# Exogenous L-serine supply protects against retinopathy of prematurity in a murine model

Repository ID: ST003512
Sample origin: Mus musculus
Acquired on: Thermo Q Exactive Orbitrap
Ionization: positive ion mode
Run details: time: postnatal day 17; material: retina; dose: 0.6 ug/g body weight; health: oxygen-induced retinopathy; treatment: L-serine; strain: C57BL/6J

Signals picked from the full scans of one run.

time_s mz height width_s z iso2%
278 124.0521 1.3e6 20 1 -
279 151.0959 3.6e5 21 - -
281 96.0446 6.2e5 19 - -
283 123.0301 2.1e6 13 - -
287 123.0799 1.3e6 7 - -
303 153.0653 2.4e6 17 1 2
304 260.1846 1.4e6 33 1 -
304 233.9139 5.8e5 46 - -
304 235.9120 4.9e5 46 - -
304 154.0493 4.7e5 15 1 -
312 98.0715 6.4e5 5 - -
312 101.0711 5.2e5 5 - -
312 73.0765 4.3e5 5 - -
315 211.1181 3.4e5 20 1 -
320 302.9162 9.3e5 14 1 45
324 223.9489 2.1e6 24 1 44
324 165.0208 5.6e5 133 - -
324 304.2106 3.3e5 33 - -
327 98.0715 3.6e5 5 - -
327 124.0867 3.3e5 156 - -
330 271.9520 8.4e5 21 1 40
330 113.0346 4.5e5 16 1 -
330 189.0570 4.2e5 171 1 -
336 90.0375 1.1e6 18 1 5
340 88.0219 3.9e6 35 1 5
344 146.0266 3.3e5 22 - -
345 191.0477 8.2e6 17 1 4
345 122.0811 6.0e5 61 - -
347 130.0860 3.9e5 17 1 -
349 192.9848 9.4e5 15 1 41
351 239.9802 5.5e5 19 1 39
351 171.1486 4.5e5 20 1 -
354 138.0337 6.4e5 22 - -
356 134.0267 3.5e6 22 1 -
358 268.0239 1.2e6 6 - -
359 137.0584 6.0e5 10 - -
361 136.0896 3.5e5 9 - -
362 268.1028 2.1e8 21 1 1
362 269.1007 2.9e6 21 1 7
363 136.0613 4.4e7 21 1 -
363 137.0584 7.2e5 13 1 -
364 268.1843 1.1e6 5 1 -
366 119.0351 8.3e5 21 1 18
368 136.0325 3.8e5 9 - -
371 246.1692 1.7e7 24 1 1
378 180.0319 5.2e5 16 1 6
379 144.9817 5.1e6 111 - -
379 233.9139 5.4e5 105 - -
379 92.0372 4.5e5 448 - -
381 146.9798 2.4e6 111 1 -
381 235.9120 5.1e5 102 - -
382 192.0140 3.4e5 16 1 11
383 184.0961 5.1e5 23 1 -
385 202.1066 1.1e6 23 - -
390 98.0715 3.4e5 5 - -
393 136.0613 2.6e7 16 1 -
393 220.1170 2.3e7 23 1 -
393 242.0989 4.2e6 21 1 1
393 137.0584 4.6e5 15 1 -
393 258.0728 4.6e5 21 1 8
395 130.1854 7.0e5 10 1 -
395 130.1312 5.4e5 4 - -
399 130.1587 8.5e7 19 1 -
399 139.0497 3.7e5 15 1 -
401 166.0717 3.5e6 15 - -
405 113.0346 2.9e6 16 - -
405 130.1324 4.9e5 6 1 -
405 130.1859 4.6e5 14 1 -
406 126.0661 6.2e5 18 1 -
410 100.0759 1.0e6 22 1 -
410 150.0545 6.4e5 17 1 -
410 168.0650 5.1e5 17 1 6
412 112.0506 5.3e5 35 - -
419 137.0737 4.5e5 9 - -
424 137.0160 1.3e6 7 - -
424 137.0742 1.2e6 7 1 -
425 232.1534 2.8e7 20 1 1
425 159.0271 6.9e6 18 - -
425 85.0288 3.2e5 20 - -
427 114.0662 1.8e7 14 1 -
427 138.0424 1.9e6 17 1 -
427 273.0831 6.7e5 13 1 -
427 250.1036 3.3e5 13 1 -
428 137.0453 1.4e8 18 1 -
428 110.0350 6.5e5 16 1 -
428 182.1030 3.4e5 17 1 -
429 119.0352 7.0e5 17 1 -
431 175.0010 1.8e6 18 1 7
431 295.0652 1.1e6 14 1 -
431 150.1120 9.1e5 16 1 -
431 114.0551 4.3e5 16 - -
433 302.1236 1.6e6 11 1 -
433 137.0171 6.0e5 9 1 -
436 312.1508 4.6e5 12 - -
437 276.1795 1.1e6 17 1 -
439 91.0546 3.6e5 14 1 -
440 166.0856 2.6e7 15 1 -
440 103.0544 3.1e6 14 1 -
440 111.0811 1.0e6 14 - -
441 120.0807 2.7e7 15 1 -
441 176.1128 1.0e7 15 1 -
441 129.1044 9.4e6 15 - -
441 118.0651 1.4e6 14 1 1
441 175.1095 8.3e5 13 - -
441 128.1011 7.0e5 14 - -
442 168.0683 5.9e5 83 - -
446 114.0914 6.0e5 146 - -
447 219.0967 9.0e5 14 1 -
448 122.0811 1.3e6 59 - -
448 241.0784 3.9e5 14 1 -
452 104.0708 3.5e5 74 1 -
454 112.0506 6.3e6 13 1 -
455 130.0497 2.9e6 9 1 -
455 84.0448 6.4e5 9 1 -
455 228.0969 4.4e5 10 1 -
455 137.0159 4.3e5 5 - -
463 137.0160 8.2e5 8 1 -
463 121.0720 3.3e5 13 - -
465 137.0741 9.8e5 9 - -
467 138.0424 1.4e6 22 1 -
467 137.0161 9.2e5 10 1 -
468 269.0868 1.3e7 20 1 -
468 537.1673 4.7e6 14 1 3
469 137.0453 1.0e8 22 1 -
469 110.0350 7.3e5 21 1 -
469 119.0352 5.4e5 20 - -
473 137.0746 8.6e5 17 - -
475 559.1494 1.2e6 26 - -
475 137.0172 4.2e5 7 - -
476 141.0654 2.9e6 16 1 -
477 291.0688 3.3e6 25 1 1
477 307.0427 2.8e6 28 1 5
477 95.0607 8.2e5 16 1 -
483 132.1016 2.2e7 16 1 -
483 86.0968 9.4e6 16 1 -
483 92.1106 2.4e6 16 - -
483 112.0506 2.0e6 16 1 -
483 87.1001 5.3e5 14 - -
484 139.1186 5.5e6 16 - -
484 189.0863 1.2e6 16 - -
484 84.0448 3.7e5 17 - -
489 115.0866 4.2e5 13 1 -
493 144.9817 5.1e6 52 1 46
493 233.9139 6.1e5 49 - -
493 235.9121 5.2e5 49 1 19
494 168.0683 1.0e6 92 - -
494 124.0868 4.0e5 21 1 -
494 85.0288 3.7e5 13 1 -
494 98.0716 3.4e5 6 - -
497 218.1378 2.1e7 15 1 1
497 92.0372 3.7e5 234 - -
503 132.0806 7.6e5 15 1 -
503 227.0781 6.5e5 15 1 -
503 243.0521 3.8e5 15 1 6
503 473.1764 3.7e5 14 - -
503 162.1136 3.6e5 6 1 -
504 188.0699 3.2e7 16 1 -
504 205.0963 2.0e7 16 1 -
504 146.0596 2.8e6 16 1 -
504 144.0804 1.4e6 16 1 -
504 159.0913 1.0e6 15 1 -
504 170.0595 5.0e5 13 1 -
505 162.0755 4.7e7 14 1 1
505 130.0496 9.4e6 14 1 -
505 84.0448 7.6e6 14 1 -
505 116.0706 4.4e6 14 1 43
505 145.0491 3.1e6 14 1 1
510 356.1452 4.6e5 9 1 -
510 153.0533 3.4e5 5 - -
512 132.1016 1.3e7 14 1 -
513 86.0968 9.1e6 14 1 -
513 139.1186 5.7e6 14 - -
513 92.1105 4.0e6 13 - -
514 135.0298 5.7e5 12 1 -
516 152.0561 3.2e7 15 1 -
516 325.0868 5.1e5 11 1 -
516 153.0533 5.0e5 11 1 -
517 174.0380 2.9e6 13 1 -
517 190.0118 1.4e6 15 1 5
520 150.0579 2.6e7 14 1 -
520 133.0314 1.1e7 14 1 4
520 156.0716 8.6e6 12 1 4
520 104.0530 3.3e6 14 1 3
520 138.0482 3.3e6 12 - -
520 109.0634 9.2e5 12 - -
520 102.0552 5.3e5 14 1 -
520 87.0267 3.6e5 12 1 5
522 395.1410 4.2e5 10 1 -
524 157.0603 6.9e5 11 1 -
525 124.0868 8.8e5 14 1 -
527 139.0498 4.7e6 10 1 -
527 487.1767 3.1e6 10 1 2
527 266.0736 9.0e5 11 1 -
527 158.1170 6.5e5 12 1 -
527 282.0476 4.0e5 11 1 6
528 244.0919 5.3e6 15 1 1
529 112.0506 2.1e7 15 1 -
533 229.1538 9.1e5 15 1 -
535 241.1537 2.0e6 19 1 -
535 165.0209 8.0e5 39 1 3
535 189.0571 6.7e5 39 1 -
539 141.0654 9.5e6 11 1 -
539 123.0551 4.8e6 11 1 -
539 95.0607 6.7e5 11 1 -
539 166.0718 6.5e5 13 1 -
539 81.0452 6.2e5 11 1 -
541 262.1639 1.9e6 15 1 1
546 152.0908 5.1e5 16 1 -
546 119.0161 4.6e5 12 - -
546 279.1001 3.4e5 8 1 4
547 110.0350 5.2e5 15 1 -
547 291.1174 4.3e5 9 1 -
548 152.0561 6.0e7 16 1 -
548 135.0298 2.2e6 15 1 -
548 153.0533 1.1e6 16 1 -
548 133.0606 8.4e5 11 1 2
548 115.0502 7.4e5 9 1 -
548 90.0553 3.3e5 8 - -
550 284.0978 3.2e7 16 1 1
550 567.1892 1.1e6 13 - -
550 153.0402 5.1e5 16 1 7
550 285.0953 3.9e5 15 - -
551 152.0221 5.5e5 6 1 -
559 306.0797 1.7e6 25 1 -
559 322.0537 1.2e6 26 1 6
559 187.1071 5.3e5 13 1 -
560 130.0860 2.6e6 14 1 -
560 84.0812 8.7e5 14 1 -
568 204.0689 2.9e6 11 1 -
569 118.0625 1.1e6 7 1 -
569 118.1088 1.1e6 7 - -
571 127.0500 7.2e5 10 - -
571 205.1782 3.7e5 8 - -
572 204.1222 5.0e8 13 1 1
572 85.0288 1.0e7 15 1 -
572 144.1015 3.3e6 15 1 -
572 205.1198 1.7e6 13 - -
572 145.0491 1.2e6 13 - -
572 247.0568 8.5e5 10 - -
572 321.2009 3.9e5 10 - -
572 269.0387 3.8e5 8 - -
573 118.0862 1.6e8 13 1 -
573 148.0963 4.9e5 12 - -
575 204.1750 3.9e6 11 1 -
575 119.0832 4.8e5 13 - -
576 118.1094 1.6e6 6 1 -
576 118.0632 1.2e6 13 1 -
576 249.0530 8.9e5 8 1 -
579 118.0638 7.7e5 9 1 -
581 122.0811 1.1e6 108 - -
584 149.0229 4.0e5 9 - -
586 248.1482 2.6e7 13 1 1
587 138.0545 4.0e7 13 1 -
587 141.9987 5.4e5 11 - -
588 282.1185 4.3e6 12 1 1
588 150.0769 7.9e5 12 1 -
590 72.0812 1.8e7 13 1 -
590 124.0999 4.7e6 13 - -
590 77.0917 3.6e6 13 - -
592 182.0805 2.4e7 15 1 -
592 259.0915 4.2e5 9 1 -
594 136.0753 1.0e7 15 1 -
594 165.0540 7.4e6 15 1 -
594 192.1076 4.9e6 14 - -
594 123.0439 4.7e6 15 1 -
594 119.0490 2.9e6 14 1 -
594 91.0546 2.6e6 14 1 -
594 147.0436 2.3e6 12 1 -
594 95.0494 1.2e6 14 1 -
594 118.0653 8.0e5 14 1 -
594 127.0758 4.0e5 14 - -
596 145.0991 1.9e6 14 - -
596 174.0843 1.2e6 14 - -
596 130.0673 7.4e5 14 - -
596 204.1326 3.5e5 12 1 -
600 245.1599 1.6e6 13 1 -
600 229.1174 4.9e5 14 1 -
601 244.1282 3.4e5 12 1 -
602 144.9817 5.3e6 107 1 44
602 198.0423 1.5e6 7 1 3
602 173.0915 1.1e6 9 1 -
602 152.0371 5.0e5 7 - -
602 220.0241 3.4e5 9 1 -
605 130.1126 3.8e5 8 1 -
605 332.0939 3.3e5 9 1 -
606 84.0812 1.1e7 12 1 -
606 233.9139 4.7e5 79 - -
606 235.9121 4.5e5 77 - -
606 274.0910 4.2e5 9 1 -
606 314.0833 3.6e5 8 1 -
607 130.0859 4.1e7 13 1 -
611 348.0690 2.7e6 8 1 1
611 268.1030 3.6e5 27 1 -
613 104.0707 3.5e7 12 1 -
613 105.0740 1.6e6 12 1 -
615 249.0530 2.7e6 8 1 3
615 271.0349 5.6e5 7 1 -
615 203.0478 4.0e5 8 1 -
615 104.0898 3.6e5 7 - -
618 130.0497 1.3e6 8 1 -
618 190.0703 9.9e5 7 1 3
618 212.0521 7.4e5 8 1 -
618 84.0449 4.5e5 8 - -
619 100.0219 3.8e5 12 - -
621 192.0318 3.4e6 11 1 3
621 146.0266 1.6e6 11 1 3
621 189.0863 8.7e5 11 1 -
621 196.0389 6.6e5 10 1 4
621 214.0136 3.6e5 8 1 -
623 204.0861 5.1e5 10 - -
625 385.1274 1.3e6 13 1 3
625 136.0615 3.5e5 17 1 -
627 152.0562 9.0e5 6 - -
629 158.0919 4.8e5 13 1 5
629 148.0599 3.8e5 14 1 -
630 176.0547 1.1e7 9 1 1
630 134.0444 6.4e6 9 1 -
630 198.0365 6.4e6 7 1 1
630 158.0443 4.6e6 9 1 1
630 88.0397 2.5e6 9 1 -
630 189.1227 2.0e6 13 1 -
630 130.0497 1.2e6 9 - -
630 116.0342 5.3e5 6 - -
630 214.0104 3.2e5 9 1 5
632 384.1134 1.9e6 11 1 1
635 161.0915 3.9e5 13 1 -
639 170.0917 2.2e6 40 - -
639 124.0868 8.3e5 42 - -
639 204.0859 4.8e5 14 - -
640 608.0875 6.2e5 14 1 4
640 116.0473 5.7e5 5 - -
643 116.0488 4.8e5 7 1 -
644 204.1222 1.1e7 6 1 -
644 354.2837 3.6e6 6 1 1
644 118.0860 2.1e6 6 - -
644 116.0480 1.2e6 16 1 -
644 248.1482 5.9e5 6 - -
644 152.0561 5.5e5 6 - -
644 137.0454 5.2e5 6 - -
644 84.0812 4.4e5 6 - -
646 116.0932 2.0e6 7 1 -
646 121.0809 6.5e5 14 - -
646 70.0763 3.8e5 7 - -
646 219.0181 3.4e5 15 - -
647 116.0704 1.9e8 14 1 -
647 70.0656 2.8e7 12 1 -
647 122.0842 2.0e7 12 - -
647 75.0760 2.5e6 14 - -
647 71.0690 1.4e6 14 - -
647 117.0676 5.9e5 14 1 -
650 116.0928 1.5e6 10 - -
652 116.0482 1.0e6 8 - -
655 146.0807 1.8e6 12 1 -
655 100.0760 3.2e5 13 - -
656 166.0527 8.6e5 12 1 3
660 104.0708 2.3e6 13 1 -
660 664.1146 2.3e6 12 1 4
660 332.5605 2.1e6 12 1 -
660 123.0551 1.3e6 15 1 -
660 160.0963 6.7e5 15 1 -
660 132.0652 5.7e5 11 1 -
660 333.0623 3.7e5 12 2 -
663 168.0682 4.7e5 58 - -
663 165.0208 3.5e5 52 - -
664 175.1071 2.0e6 12 1 -
667 143.0811 2.3e6 11 1 -
668 263.0727 3.6e5 11 1 -
670 219.0967 1.6e6 9 1 -
672 70.0656 1.6e6 12 - -
675 126.0470 1.3e6 4 - -
675 127.0208 9.7e5 6 - -
677 251.0356 1.4e7 21 - -
677 501.0644 3.8e6 20 - -
677 626.0791 2.1e6 18 1 19
677 129.0655 2.1e6 12 1 -
677 253.0313 1.0e6 21 - -
677 143.0481 5.1e5 21 - -
679 126.0216 1.6e8 24 1 5
679 108.0115 2.4e6 24 - -
679 751.0935 5.7e5 17 1 -
679 503.0598 5.5e5 20 1 -
680 148.0598 9.8e7 16 1 1
680 130.0495 3.2e7 16 1 1
680 84.0448 2.5e7 16 1 -
680 102.0551 6.6e6 19 1 -
680 523.1031 2.2e6 14 1 14
680 273.0739 1.0e6 14 1 5
680 648.1176 9.6e5 14 1 16
680 149.0570 7.1e5 16 - -
680 773.1317 6.1e5 14 1 21
680 154.0737 5.3e5 16 - -
680 85.0288 3.2e5 16 - -
682 376.0500 1.7e6 21 1 2
682 98.9844 3.6e5 18 - -
683 127.0210 1.1e6 17 - -
683 252.0388 4.8e5 21 1 -
683 153.0766 3.2e5 17 - -
684 126.0471 1.4e6 5 1 -
684 125.9954 1.1e6 5 1 5
686 127.0250 3.5e6 24 - -
